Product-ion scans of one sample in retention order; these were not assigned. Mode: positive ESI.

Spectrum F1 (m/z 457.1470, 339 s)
112.112,"4" 112.117,"2" 147.105,"4" 149.023,"23" 149.034,"9" 150.032,"4" 153.087,"4" 157.048,"5" 171.122,"4" 189.054,"5" 207.067,"100" 208.065,"7" 231.104,"3" 243.042,"3" 247.033,"4" 265.105,"53" 265.118,"15" 266.112,"8" 277.069,"3" 277.089,"3" 281.038,"3" 283.064,"3" 323.160,"4" 325.122,"4" 326.179,"4" 375.154,"5" 375.228,"4" 376.137,"3" 376.183,"3" 381.126,"6" 395.217,"3" 397.219,"4" 412.192,"8" 440.231,"3" 440.320,"4" 449.748,"3"

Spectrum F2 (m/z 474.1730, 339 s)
100.112,"1" 149.025,"9" 155.113,"1" 157.048,"4" 189.053,"1" 207.066,"24" 208.075,"2" 229.059,"2" 247.094,"2" 248.099,"1" 265.108,"100" 266.115,"13" 285.171,"1" 303.169,"1" 335.129,"1" 382.117,"1" 411.185,"1" 439.163,"5" 457.171,"1"

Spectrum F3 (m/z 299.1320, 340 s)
55.054,"14" 55.058,"14" 89.056,"7" 98.065,"21" 98.984,"100" 98.991,"49" 101.097,"12" 105.065,"7" 109.068,"13" 112.115,"18" 114.090,"6" 118.079,"13" 125.002,"34" 129.075,"11" 135.069,"14" 135.080,"7" 137.057,"7" 145.074,"7" 160.035,"9" 168.073,"10" 173.129,"7" 175.861,"7" 182.103,"10" 193.110,"9" 201.066,"7" 205.159,"7" 207.157,"7" 212.076,"8" 217.133,"12" 217.141,"10" 228.162,"9" 230.071,"11" 230.112,"7" 253.115,"9" 254.085,"7" 259.102,"10"

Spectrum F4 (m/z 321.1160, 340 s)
112.077,"8" 114.101,"13" 132.084,"8" 135.090,"11" 141.082,"8" 141.096,"23" 143.077,"9" 146.984,"100" 149.025,"9" 158.095,"10" 161.058,"13" 162.949,"50" 166.081,"9" 180.148,"10" 184.074,"8" 193.147,"9" 194.085,"11" 203.049,"8" 203.057,"9" 220.117,"8" 221.058,"43" 235.127,"8" 239.025,"8" 239.078,"8" 239.091,"11" 239.155,"11" 239.182,"17" 240.091,"12" 240.138,"9" 240.192,"9" 257.166,"11" 259.174,"9" 262.118,"11" 281.054,"19" 303.087,"10" 303.128,"9"

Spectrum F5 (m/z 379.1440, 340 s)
99.085,"28" 109.098,"30" 112.114,"79" 121.103,"23" 135.081,"22" 149.023,"24" 152.107,"19" 157.069,"21" 179.052,"50" 218.100,"35" 231.129,"41" 231.147,"21" 234.155,"100" 238.148,"20" 245.108,"28" 262.119,"28" 275.155,"18" 277.096,"24" 282.109,"20" 291.159,"23" 297.127,"22" 297.137,"28" 297.174,"31" 298.148,"55" 302.134,"22" 319.155,"77" 319.169,"25" 320.177,"19" 321.167,"21" 334.178,"20" 341.081,"20" 349.188,"18" 361.149,"55" 361.161,"26" 361.252,"24" 379.148,"24"

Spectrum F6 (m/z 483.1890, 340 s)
83.084,"4" 112.112,"100" 112.119,"36" 113.115,"2" 113.121,"3" 127.082,"2" 142.071,"2" 149.027,"2" 157.085,"2" 185.061,"2" 194.095,"3" 196.144,"2" 207.064,"11" 207.076,"5" 209.081,"3" 229.119,"2" 245.146,"3" 252.041,"3" 267.107,"2" 293.050,"2" 309.105,"3" 319.065,"2" 335.070,"2" 336.074,"2" 336.087,"2" 354.101,"9" 354.212,"4" 355.082,"2" 399.098,"3" 401.205,"3" 422.091,"2" 423.228,"2" 425.135,"3" 425.167,"2" 441.250,"2" 465.331,"5"

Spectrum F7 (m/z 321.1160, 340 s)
68.050,"12" 95.032,"13" 113.098,"7" 115.055,"8" 118.915,"9" 119.085,"7" 120.092,"10" 121.076,"10" 124.971,"8" 138.045,"9" 141.078,"11" 141.088,"31" 146.982,"100" 146.991,"29" 149.020,"10" 162.947,"12" 173.094,"8" 188.043,"7" 190.104,"15" 191.103,"17" 193.003,"8" 194.153,"9" 203.047,"13" 207.076,"10" 221.043,"13" 221.058,"70" 221.072,"9" 234.100,"8" 234.136,"7" 240.069,"11" 246.126,"17" 257.153,"9" 261.155,"23" 263.146,"8" 264.134,"11" 277.174,"17"

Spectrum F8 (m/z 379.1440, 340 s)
107.085,"29" 112.109,"34" 112.116,"31" 143.085,"23" 158.083,"23" 161.075,"24" 183.087,"25" 207.068,"33" 209.135,"38" 215.158,"35" 221.129,"29" 231.138,"39" 234.152,"76" 235.090,"25" 262.138,"35" 263.083,"42" 273.153,"23" 279.174,"38" 280.133,"40" 280.144,"46" 284.132,"28" 284.181,"23" 291.191,"24" 294.114,"25" 297.179,"32" 298.160,"34" 304.157,"30" 317.217,"28" 319.139,"25" 319.160,"100" 320.158,"24" 328.167,"24" 334.177,"33" 335.152,"26" 347.233,"23" 361.167,"24"

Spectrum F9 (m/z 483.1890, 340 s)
110.069,"2" 112.113,"100" 113.116,"8" 113.121,"3" 130.038,"3" 149.025,"5" 163.117,"3" 192.071,"2" 206.085,"4" 206.117,"3" 207.065,"15" 215.045,"2" 247.116,"4" 253.135,"2" 254.168,"3" 265.103,"4" 265.120,"6" 266.111,"3" 266.216,"3" 267.127,"5" 269.121,"3" 276.731,"2" 335.126,"2" 336.086,"6" 345.171,"3" 346.207,"3" 351.181,"2" 354.223,"4" 361.025,"2" 366.690,"3" 380.191,"3" 385.285,"3" 394.217,"4" 465.200,"2" 466.171,"4" 466.333,"2"

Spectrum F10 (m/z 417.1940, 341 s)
82.077,"12" 89.061,"30" 100.115,"38" 112.122,"15" 133.095,"18" 149.023,"28" 154.060,"12" 205.122,"15" 207.065,"20" 210.158,"15" 215.114,"11" 229.046,"14" 233.066,"12" 237.169,"16" 261.141,"16" 265.106,"22" 273.182,"19" 287.154,"12" 305.159,"21" 307.169,"13" 335.144,"16" 335.352,"14" 336.124,"16" 337.257,"14" 349.188,"21" 359.199,"14" 359.218,"31" 377.190,"15" 393.196,"12" 393.211,"14" 395.206,"17" 395.709,"15" 399.198,"100" 403.247,"14"

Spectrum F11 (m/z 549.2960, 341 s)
89.060,"84" 122.065,"12" 133.080,"22" 133.087,"98" 144.077,"100" 177.107,"12" 177.114,"24" 177.126,"33" 199.102,"11" 207.066,"13" 221.137,"36" 226.123,"19" 245.092,"18" 251.091,"18" 277.077,"12" 286.102,"12" 359.226,"16" 412.320,"13" 469.112,"11" 533.202,"11" 533.276,"13"

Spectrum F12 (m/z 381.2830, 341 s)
83.088,"4" 100.112,"10" 100.118,"7" 111.047,"4" 112.112,"100" 113.113,"3" 113.121,"7" 121.098,"3" 124.108,"2" 135.078,"3" 149.024,"26" 152.107,"91" 153.114,"4" 170.118,"13" 171.124,"3" 181.083,"3" 182.120,"3" 189.058,"5" 207.069,"21" 218.048,"2" 221.123,"3" 224.208,"3" 236.060,"14" 236.071,"5" 251.098,"3" 252.186,"7" 252.198,"21" 253.211,"5" 277.077,"3" 281.038,"4" 294.094,"3" 299.241,"4" 300.152,"3" 305.115,"3" 320.193,"3" 381.278,"3"

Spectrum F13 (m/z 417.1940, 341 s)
89.064,"33" 100.110,"22" 100.117,"23" 112.112,"23" 133.089,"17" 140.830,"28" 149.024,"33" 183.107,"19" 197.137,"17" 204.981,"26" 207.067,"52" 210.150,"20" 231.033,"19" 259.002,"35" 299.166,"17" 305.158,"34" 318.106,"22" 334.730,"23" 335.113,"19" 335.165,"16" 336.131,"30" 336.216,"25" 337.253,"45" 349.189,"65" 359.208,"85" 360.209,"21" 365.206,"18" 393.207,"65" 394.207,"17" 395.213,"27" 399.205,"100"

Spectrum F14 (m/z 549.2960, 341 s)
89.061,"24" 112.120,"17" 117.091,"18" 122.061,"23" 131.076,"18" 133.087,"93" 144.073,"16" 144.079,"52" 149.024,"34" 177.117,"100" 193.045,"22" 221.136,"26" 232.128,"18" 251.090,"44" 251.097,"92" 252.018,"18" 264.175,"16" 266.121,"22" 292.096,"19" 295.121,"22" 335.088,"19" 367.122,"21" 389.169,"30" 428.708,"18" 434.040,"21" 436.216,"36" 445.226,"16" 449.258,"16" 461.227,"26" 485.218,"21" 509.285,"16" 532.426,"30" 549.294,"80"

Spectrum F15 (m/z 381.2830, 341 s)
100.110,"14" 100.118,"11" 112.113,"100" 113.117,"9" 124.113,"6" 149.022,"34" 149.036,"6" 150.023,"5" 150.036,"5" 152.108,"94" 153.113,"9" 167.133,"4" 170.118,"20" 176.107,"5" 189.048,"5" 199.153,"4" 207.067,"23" 212.073,"4" 223.118,"4" 224.199,"4" 236.053,"8" 236.064,"15" 247.100,"7" 252.195,"37" 264.058,"4" 264.199,"5" 270.207,"4" 270.218,"4" 283.072,"4" 293.191,"4" 293.207,"6" 294.097,"5" 295.109,"4" 300.095,"5" 324.167,"4" 341.122,"6"

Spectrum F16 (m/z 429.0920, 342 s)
149.023,"33" 149.030,"15" 150.027,"1" 193.050,"100" 194.054,"6" 207.069,"2" 210.149,"2" 237.077,"44" 238.078,"3" 368.198,"1" 411.156,"1"

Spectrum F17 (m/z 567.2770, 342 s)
121.026,"35" 149.028,"100" 153.094,"63" 188.106,"38" 228.169,"42" 235.116,"39" 265.098,"47" 315.095,"35" 315.160,"35" 317.067,"49" 325.739,"35" 333.393,"44" 350.131,"35" 364.156,"65" 374.695,"43" 388.122,"47" 391.144,"38" 392.684,"42" 405.103,"37" 423.132,"49" 430.034,"57" 446.421,"42" 457.262,"52" 459.014,"39" 461.252,"62" 469.214,"58" 488.358,"42" 491.710,"66" 503.228,"34" 522.184,"37" 524.314,"77" 531.233,"73" 538.295,"61" 546.264,"34" 549.204,"41" 553.569,"41"

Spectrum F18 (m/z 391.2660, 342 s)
112.122,"3" 114.087,"2" 114.093,"2" 114.105,"3" 117.073,"3" 123.084,"3" 125.009,"3" 131.093,"6" 150.031,"4" 152.070,"3" 155.068,"2" 164.114,"3" 165.127,"3" 174.056,"3" 179.113,"2" 191.117,"12" 192.121,"3" 204.985,"3" 207.061,"4" 207.074,"2" 209.128,"6" 246.015,"3" 251.137,"2" 273.197,"3" 287.170,"4" 291.207,"100" 292.213,"18" 293.144,"3" 303.157,"7" 309.084,"2" 311.184,"3" 346.134,"3" 351.141,"2" 373.194,"6" 373.212,"6" 374.157,"4"

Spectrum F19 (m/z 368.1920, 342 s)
71.054,"2" 83.086,"3" 99.044,"2" 105.039,"2" 108.044,"3" 108.078,"2" 111.042,"2" 112.112,"100" 112.118,"38" 113.116,"9" 121.064,"3" 121.070,"5" 141.138,"3" 149.036,"2" 149.840,"2" 168.000,"2" 186.092,"2" 188.997,"3" 191.030,"3" 205.063,"3" 212.114,"2" 224.137,"3" 228.125,"2" 231.071,"2" 234.156,"2" 248.069,"2" 251.087,"2" 268.130,"4" 270.148,"2" 276.174,"3" 286.174,"2" 287.170,"2" 327.121,"3" 327.141,"3" 350.253,"3" 351.292,"3"

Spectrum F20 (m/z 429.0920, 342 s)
121.026,"2" 149.024,"38" 150.025,"1" 193.050,"100" 194.052,"5" 194.060,"3" 237.077,"36" 238.083,"3" 297.036,"1" 355.085,"2"

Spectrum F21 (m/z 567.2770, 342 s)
114.096,"56" 198.151,"68" 207.064,"79" 225.167,"58" 297.225,"72" 299.134,"42" 319.037,"100" 323.140,"61" 338.069,"46" 377.742,"55" 403.100,"41" 405.220,"56" 407.169,"75" 418.700,"54" 421.267,"46" 439.840,"69" 440.668,"51" 445.144,"51" 472.735,"46" 475.041,"42" 488.390,"58" 509.173,"63" 515.285,"55" 519.724,"54" 527.302,"41" 538.300,"48" 538.812,"76" 549.223,"49" 551.297,"65" 559.929,"84"

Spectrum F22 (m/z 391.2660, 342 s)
81.075,"2" 110.027,"3" 112.118,"3" 114.083,"2" 114.090,"2" 114.099,"6" 123.043,"2" 123.087,"4" 149.021,"4" 163.126,"4" 175.071,"2" 191.122,"19" 204.980,"2" 207.063,"5" 207.071,"2" 209.131,"7" 229.163,"2" 235.144,"3" 242.124,"2" 246.050,"2" 249.126,"2" 273.194,"4" 276.157,"2" 286.127,"3" 291.206,"100" 292.211,"18" 303.161,"4" 304.209,"2" 309.133,"2" 309.226,"4" 331.195,"3" 333.102,"3" 345.164,"4" 347.172,"3" 373.183,"5" 377.038,"2"

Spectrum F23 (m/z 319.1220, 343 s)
93.052,"6" 105.032,"6" 123.054,"7" 137.102,"7" 137.111,"32" 138.108,"8" 138.115,"7" 141.071,"9" 143.060,"10" 155.114,"37" 155.123,"32" 159.123,"8" 189.093,"6" 205.140,"9" 211.027,"8" 218.124,"7" 219.186,"23" 220.108,"9" 220.145,"12" 231.137,"36" 237.038,"12" 237.079,"6" 237.161,"21" 237.196,"100" 237.211,"18" 238.116,"9" 238.163,"12" 238.199,"11" 257.154,"9" 259.101,"6" 273.109,"6" 273.147,"7" 276.096,"9" 278.136,"51" 279.074,"6" 301.150,"9"

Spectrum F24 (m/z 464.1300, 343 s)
112.109,"2" 112.117,"1" 149.024,"41" 150.028,"1" 193.051,"66" 194.055,"5" 194.063,"2" 213.134,"1" 223.072,"1" 237.077,"100" 238.073,"2" 238.080,"4" 238.091,"2" 254.120,"1" 265.106,"3" 265.124,"2" 266.105,"2" 317.787,"1" 342.929,"1" 353.221,"1" 362.246,"1" 365.203,"1" 381.215,"1" 391.475,"3" 404.181,"1" 418.191,"1" 419.145,"1" 419.207,"1" 447.201,"1" 454.331,"1"

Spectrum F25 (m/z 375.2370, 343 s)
93.074,"8" 103.060,"8" 109.040,"8" 129.081,"9" 149.029,"6" 149.103,"17" 156.069,"13" 156.100,"8" 173.076,"6" 176.144,"6" 193.098,"66" 210.070,"6" 211.107,"18" 211.120,"11" 213.117,"6" 225.099,"7" 227.058,"6" 265.116,"6" 275.170,"35" 275.183,"23" 276.155,"8" 276.165,"9" 276.183,"24" 279.076,"7" 280.169,"7" 293.126,"7" 293.187,"100" 294.169,"9" 294.193,"10" 295.201,"10" 313.181,"6" 329.183,"10" 335.142,"9" 335.172,"11" 352.005,"6" 358.113,"8"

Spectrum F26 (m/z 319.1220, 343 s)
81.049,"22" 137.073,"10" 137.108,"31" 137.122,"10" 155.079,"25" 155.117,"45" 155.126,"20" 156.093,"18" 159.131,"11" 191.042,"13" 197.090,"10" 199.069,"9" 212.073,"45" 214.089,"10" 215.059,"12" 220.134,"13" 231.138,"39" 237.156,"21" 237.165,"22" 237.200,"100" 238.120,"9" 238.156,"21" 238.175,"12" 238.199,"11" 244.158,"17" 257.160,"25" 263.124,"15" 273.142,"12" 273.151,"31" 274.219,"17" 277.101,"9" 278.137,"65" 278.157,"17" 301.102,"11" 301.142,"12" 301.157,"11"

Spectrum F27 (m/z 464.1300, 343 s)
93.039,"4" 112.113,"9" 112.124,"2" 149.024,"61" 149.033,"10" 150.028,"5" 175.102,"2" 193.052,"91" 194.054,"5" 194.062,"6" 207.068,"3" 234.113,"2" 237.077,"100" 238.080,"14" 266.109,"2" 271.121,"2" 277.111,"5" 277.215,"2" 280.121,"2" 282.162,"3" 289.128,"2" 293.141,"3" 301.250,"2" 303.120,"2" 319.201,"3" 337.040,"2" 361.218,"3" 383.232,"2" 407.180,"2" 419.283,"2" 446.187,"4" 446.237,"2" 447.181,"2" 447.243,"3" 447.288,"3" 464.124,"2"

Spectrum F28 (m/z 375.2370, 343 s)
112.109,"18" 128.067,"18" 132.052,"14" 149.033,"26" 149.063,"14" 149.106,"14" 155.076,"22" 172.164,"30" 175.134,"14" 193.099,"100" 204.983,"24" 207.068,"21" 210.151,"18" 211.108,"15" 231.115,"17" 234.131,"30" 242.082,"14" 248.172,"19" 255.092,"14" 258.155,"21" 261.195,"14" 263.084,"16" 266.128,"16" 268.109,"19" 275.173,"77" 275.188,"54" 276.162,"38" 292.140,"15" 293.098,"46" 293.185,"49" 294.169,"20" 295.195,"15" 301.215,"15" 329.181,"24" 348.259,"21" 375.237,"15"

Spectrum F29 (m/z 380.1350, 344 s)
91.059,"2" 111.082,"2" 114.101,"2" 125.097,"2" 144.070,"2" 149.021,"7" 149.027,"11" 163.073,"5" 166.154,"3" 189.055,"5" 207.063,"11" 224.162,"3" 236.055,"3" 236.063,"5" 247.223,"11" 252.127,"7" 254.093,"29" 255.099,"6" 259.114,"2" 261.235,"11" 261.246,"3" 262.239,"6" 270.168,"4" 298.145,"3" 298.164,"2" 298.180,"3" 320.148,"2" 321.170,"7" 333.267,"4" 334.204,"2" 335.180,"3" 336.173,"100" 337.180,"24" 344.212,"3" 363.260,"2" 363.275,"4"

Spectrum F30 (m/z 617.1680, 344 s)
153.062,"8" 207.066,"11" 245.131,"3" 279.086,"4" 306.009,"5" 306.104,"3" 314.115,"4" 321.237,"3" 333.174,"4" 351.156,"3" 373.674,"3" 380.127,"4" 395.301,"4" 402.308,"3" 432.231,"3" 451.663,"4" 471.051,"5" 473.355,"6" 511.126,"100" 512.122,"16" 524.288,"5" 534.765,"4" 557.281,"5" 573.194,"5" 582.844,"5" 585.044,"4" 589.327,"8" 589.796,"3" 596.282,"3" 600.262,"3" 603.304,"4" 603.826,"7" 612.491,"3"

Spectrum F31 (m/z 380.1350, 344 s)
87.050,"2" 99.005,"2" 107.088,"2" 111.080,"2" 112.111,"5" 117.081,"2" 133.093,"2" 149.026,"17" 149.098,"2" 157.044,"2" 157.055,"2" 165.136,"3" 177.093,"3" 201.133,"2" 207.076,"2" 236.069,"3" 247.220,"4" 254.092,"20" 254.102,"17" 255.092,"3" 261.230,"12" 262.236,"5" 262.252,"2" 263.093,"2" 282.168,"2" 298.125,"2" 299.152,"2" 320.152,"2" 333.257,"10" 334.265,"2" 336.174,"100" 337.174,"12" 337.188,"9" 340.203,"3" 362.309,"2" 363.261,"3"

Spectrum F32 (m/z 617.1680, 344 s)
112.108,"16" 133.090,"8" 142.059,"10" 167.088,"8" 207.068,"28" 301.071,"9" 343.052,"10" 350.183,"18" 351.071,"8" 351.093,"18" 353.084,"8" 397.144,"8" 417.228,"10" 420.715,"9" 425.136,"15" 447.213,"8" 476.142,"14" 476.218,"10" 487.180,"18" 489.862,"11" 506.123,"9" 511.102,"20" 511.127,"100" 512.130,"34" 512.246,"10" 545.405,"8" 558.264,"10" 569.736,"8" 576.249,"11" 582.291,"8" 582.336,"10" 586.289,"9" 586.307,"15" 600.239,"19" 603.834,"33" 608.253,"10"

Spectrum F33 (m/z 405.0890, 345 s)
100.108,"1" 112.112,"1" 121.032,"1" 135.053,"1" 149.026,"5" 163.075,"1" 189.058,"12" 190.057,"2" 193.052,"1" 206.093,"1" 207.068,"44" 208.069,"3" 223.116,"1" 247.093,"2" 262.119,"1" 265.108,"100" 266.108,"4" 266.120,"8" 305.094,"2" 306.099,"1" 318.172,"2" 323.199,"7" 324.195,"1" 330.189,"2" 343.193,"1" 364.136,"1" 364.188,"1" 387.227,"2"

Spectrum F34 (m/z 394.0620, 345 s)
54.012,"14" 89.059,"12" 105.036,"9" 112.115,"12" 113.127,"11" 148.041,"31" 149.023,"100" 171.010,"19" 172.010,"11" 173.114,"11" 186.054,"9" 206.078,"15" 206.086,"10" 207.069,"51" 228.153,"11" 229.045,"31" 229.060,"11" 233.069,"9" 275.087,"16" 276.199,"12" 303.091,"12" 306.187,"10" 307.187,"12" 312.161,"15" 332.043,"10" 335.161,"12" 335.192,"16" 336.101,"16" 336.187,"11" 337.163,"9" 337.195,"13" 348.198,"12" 351.202,"10" 372.196,"10"

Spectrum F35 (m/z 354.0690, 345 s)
102.035,"4" 112.110,"1" 121.029,"13" 121.039,"3" 130.024,"12" 130.031,"31" 148.039,"9" 148.046,"3" 149.024,"100" 150.028,"3" 188.072,"9" 191.078,"2" 191.084,"5" 206.081,"8" 271.188,"1" 273.155,"2" 273.168,"4" 278.045,"1" 297.045,"2" 336.086,"5" 337.091,"2"

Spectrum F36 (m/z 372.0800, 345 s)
120.044,"2" 121.028,"4" 130.030,"10" 131.033,"1" 148.040,"41" 149.023,"100" 150.026,"4" 188.069,"3" 188.080,"1" 206.081,"6" 206.090,"2" 207.066,"15" 290.118,"4" 297.039,"8" 298.045,"1" 336.087,"12" 337.091,"2"

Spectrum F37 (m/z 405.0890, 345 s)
121.030,"2" 149.022,"8" 149.029,"2" 159.064,"1" 189.056,"7" 190.059,"2" 207.067,"46" 208.068,"5" 231.077,"1" 241.116,"2" 265.108,"100" 266.113,"7" 299.170,"1" 305.098,"2" 317.165,"2" 317.178,"2" 323.195,"4" 323.209,"2" 347.156,"1" 387.172,"1"

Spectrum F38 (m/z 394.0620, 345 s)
142.062,"18" 148.041,"58" 149.023,"100" 149.032,"38" 150.028,"10" 161.139,"11" 171.005,"10" 171.017,"18" 179.072,"11" 179.108,"14" 189.038,"11" 191.083,"11" 205.092,"15" 206.087,"61" 207.061,"33" 207.073,"35" 218.105,"14" 219.122,"15" 229.046,"19" 240.109,"10" 241.090,"11" 241.194,"18" 249.050,"17" 249.101,"11" 262.145,"23" 276.110,"26" 277.136,"12" 293.143,"17" 294.153,"12" 306.171,"18" 321.137,"16" 333.203,"15" 335.182,"11" 337.213,"23" 377.196,"17"

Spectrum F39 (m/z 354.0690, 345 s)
102.035,"2" 105.037,"1" 121.029,"11" 130.028,"29" 148.040,"7" 149.024,"100" 150.027,"3" 150.037,"1" 188.072,"7" 190.062,"2" 191.081,"4" 191.091,"2" 206.082,"8" 207.065,"1" 207.081,"1" 272.166,"1" 273.150,"2" 273.166,"6" 336.079,"2" 336.093,"4"

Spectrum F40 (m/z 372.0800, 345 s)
120.044,"2" 121.028,"4" 130.027,"8" 130.035,"2" 148.040,"33" 149.023,"100" 149.047,"1" 150.028,"5" 188.071,"4" 189.060,"1" 206.082,"5" 207.066,"12" 290.121,"3" 297.040,"5" 336.088,"10" 337.090,"1"

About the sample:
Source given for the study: cover crops
Preparation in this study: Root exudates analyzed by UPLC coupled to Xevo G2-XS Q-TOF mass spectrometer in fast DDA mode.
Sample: material: root exudate
Dataset: CoverCrop RootExudates LCMS/MS DDA
Keywords: cover crops
